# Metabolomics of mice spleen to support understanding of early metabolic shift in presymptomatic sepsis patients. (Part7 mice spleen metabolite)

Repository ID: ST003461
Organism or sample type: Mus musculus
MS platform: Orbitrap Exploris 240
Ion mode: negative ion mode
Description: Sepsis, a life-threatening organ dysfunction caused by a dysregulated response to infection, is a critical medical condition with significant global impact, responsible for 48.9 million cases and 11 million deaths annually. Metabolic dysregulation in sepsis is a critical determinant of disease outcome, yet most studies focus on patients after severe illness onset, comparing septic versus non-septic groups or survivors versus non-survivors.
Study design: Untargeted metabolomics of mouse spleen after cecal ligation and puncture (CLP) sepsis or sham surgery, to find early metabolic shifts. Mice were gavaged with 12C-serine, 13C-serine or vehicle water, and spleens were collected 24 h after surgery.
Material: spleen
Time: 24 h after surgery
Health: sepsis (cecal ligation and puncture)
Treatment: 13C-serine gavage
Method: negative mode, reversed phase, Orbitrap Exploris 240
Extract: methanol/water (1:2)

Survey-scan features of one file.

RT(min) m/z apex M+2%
1.22 245.971 2.8e5 -
1.22 383.100 2.6e5 -
1.22 403.149 2.6e5 -
1.22 363.122 2.5e5 -
1.22 347.019 2.4e5 -
1.22 353.090 1.8e5 -
1.22 154.015 1.1e5 -
1.22 152.996 1.0e5 -
1.22 129.039 9.1e4 -
1.22 331.056 8.8e4 -
1.22 251.079 8.4e4 -
1.22 319.984 6.8e4 -
1.22 211.001 6.5e4 -
1.22 330.179 6.4e4 -
1.23 259.105 3.1e5 -
1.23 393.132 2.9e5 -
1.23 366.109 1.8e5 -
1.23 346.011 1.3e5 -
1.23 253.050 1.3e5 -
1.23 268.105 9.9e4 -
1.23 369.122 8.9e4 -
1.23 75.009 7.7e4 -
1.24 260.137 4.0e5 -
1.24 224.804 2.9e5 -
1.24 226.801 2.4e5 -
1.24 235.942 2.0e5 -
1.25 275.054 3.0e5 -
1.25 119.035 2.2e5 -
1.25 283.105 1.6e5 -
1.25 427.127 1.4e5 -
1.25 213.017 1.1e5 -
1.25 239.077 1.1e5 -
1.25 353.070 1.0e5 -
1.25 288.132 9.9e4 -
1.25 277.051 8.3e4 -
1.25 339.111 6.6e4 -
1.27 247.041 4.1e5 -
1.27 120.012 3.8e5 -
1.27 194.103 3.6e5 -
1.27 397.116 3.4e5 -
1.27 101.024 2.2e5 -
1.27 300.076 1.4e5 -
1.27 71.014 1.4e5 -
1.27 161.046 1.2e5 -
1.27 385.147 1.1e5 -
1.27 415.157 1.1e5 -
1.27 287.148 1.1e5 -
1.27 159.078 1.0e5 -
1.27 316.026 9.5e4 -
1.27 396.120 8.7e4 -
1.27 185.057 7.5e4 -
1.27 143.035 6.4e4 -
1.27 118.993 6.4e4 -
1.27 272.063 5.9e4 -
1.28 230.126 3.4e5 -
1.28 308.099 3.2e5 -
1.28 155.874 3.1e5 -
1.28 157.872 2.0e5 -
1.28 88.040 1.4e5 -
1.28 157.845 6.0e4 -
1.29 267.945 3.3e5 33
1.29 116.035 9.1e4 -
1.29 297.955 9.1e4 -
1.29 277.973 7.8e4 -
1.29 234.056 6.6e4 -
1.30 303.921 4.6e5 65
1.30 164.836 3.5e5 -
1.30 102.949 3.0e5 -
1.30 333.932 2.6e5 -
1.30 350.071 2.3e5 -
1.30 197.808 2.3e5 -
1.30 236.078 1.9e5 -
1.30 195.811 1.8e5 -
1.30 335.929 1.6e5 -
1.30 293.013 1.6e5 -
1.30 207.837 1.3e5 -
1.30 329.948 1.2e5 -
1.30 199.805 1.0e5 -
1.30 299.074 9.6e4 -
1.30 214.997 9.5e4 -
1.30 275.002 9.2e4 -
1.30 341.895 8.5e4 -
1.30 185.845 8.4e4 -
1.30 164.039 8.3e4 -
1.30 293.971 8.0e4 -
1.30 339.898 7.8e4 -
1.30 158.847 6.6e4 -
1.31 225.897 3.0e5 -
1.31 202.084 2.7e5 -
1.31 215.869 2.6e5 -
1.31 135.902 2.4e5 -
1.31 125.873 2.2e5 -
1.31 242.079 2.0e5 -
1.31 237.934 1.9e5 -
1.31 205.840 1.4e5 -
1.31 127.870 1.3e5 -
1.31 207.045 1.3e5 -
1.31 255.822 1.2e5 -
1.31 257.819 1.0e5 -
1.31 219.846 1.0e5 -
1.31 137.899 8.7e4 -
1.31 221.843 7.5e4 -
1.31 170.833 7.2e4 -
1.31 82.954 6.4e4 -
1.32 260.089 5.3e5 -
1.32 257.072 3.2e5 -
1.32 275.908 2.7e5 -
1.32 149.046 9.2e4 -
1.32 308.971 7.8e4 -
1.32 247.963 6.1e4 -
1.33 396.163 3.1e5 -
1.33 110.985 2.7e5 -
1.33 220.083 2.5e5 -
1.33 366.152 1.9e5 -
1.33 266.088 1.9e5 -
1.33 299.938 1.7e5 -
1.33 269.927 1.4e5 -
1.33 271.924 8.4e4 -
1.33 279.066 6.9e4 -
1.33 340.964 6.8e4 -
1.33 361.010 6.2e4 -
1.33 384.073 6.1e4 -
1.33 347.995 6.0e4 -
1.34 273.911 5.2e5 -
1.34 311.884 3.7e5 -
1.34 422.107 1.7e5 -
1.34 345.864 1.6e5 74
1.34 263.961 1.3e5 -
1.34 301.935 1.1e5 -
1.34 344.948 9.6e4 -
1.34 306.083 8.0e4 -
1.34 283.939 7.9e4 -
1.34 313.881 7.2e4 -
1.34 274.919 6.3e4 -
1.36 368.059 4.6e5 -
1.36 152.002 4.2e5 -
1.36 110.976 1.5e5 -
1.37 215.905 3.4e5 -
1.37 274.152 2.5e5 -
1.37 157.037 2.5e5 -
1.37 288.132 2.1e5 -
1.37 217.902 2.1e5 -
1.37 179.928 1.9e5 -
1.37 274.070 1.2e5 -
1.37 238.093 7.6e4 -
1.37 225.934 6.0e4 -
1.38 126.881 1.1e5 -
1.38 289.116 1.1e5 -
1.38 189.957 1.0e5 -
1.38 270.121 1.0e5 -
1.38 128.878 7.8e4 -
1.38 166.029 6.9e4 -
1.39 215.160 3.2e5 -
1.39 206.103 3.0e5 -
1.39 313.953 2.7e5 -
1.39 152.120 1.7e5 -
1.39 136.863 1.7e5 -
1.39 315.950 1.6e5 -
1.39 323.982 9.6e4 -
1.39 183.848 9.1e4 -
1.39 170.871 8.8e4 -
1.39 334.011 7.8e4 -
1.39 256.955 6.6e4 -
1.39 136.910 6.4e4 -
1.40 215.067 2.5e5 -
1.40 146.082 1.7e5 -
1.40 339.838 1.3e5 38
1.40 187.861 7.8e4 -
1.40 184.986 7.3e4 -
1.41 263.002 6.8e4 -
1.42 225.055 1.6e5 -
1.42 259.023 1.4e5 -
1.42 131.046 1.1e5 -
1.42 227.895 1.0e5 -
1.42 321.966 8.5e4 -
1.43 111.020 5.0e5 -
1.43 343.995 1.6e5 -
1.43 243.062 1.1e5 -
1.44 389.168 4.4e5 -
1.44 283.942 1.8e5 -
1.44 207.045 1.1e5 -
1.44 168.030 1.0e5 -
1.46 88.040 3.7e5 -
1.46 115.088 1.9e5 -
1.46 333.094 1.7e5 -
1.46 300.006 1.6e5 -
1.46 304.000 1.2e5 -
1.46 408.051 9.8e4 -
1.46 276.114 8.7e4 -
1.47 160.062 4.1e5 -
1.47 274.105 3.6e5 -
1.47 328.037 3.1e5 -
1.47 283.078 3.0e5 -
1.47 260.089 3.0e5 -
1.47 220.083 2.6e5 -
1.47 259.986 1.8e5 -
1.47 119.035 1.7e5 -
1.47 373.058 1.6e5 -
1.47 266.088 1.4e5 -
1.47 324.094 1.1e5 -
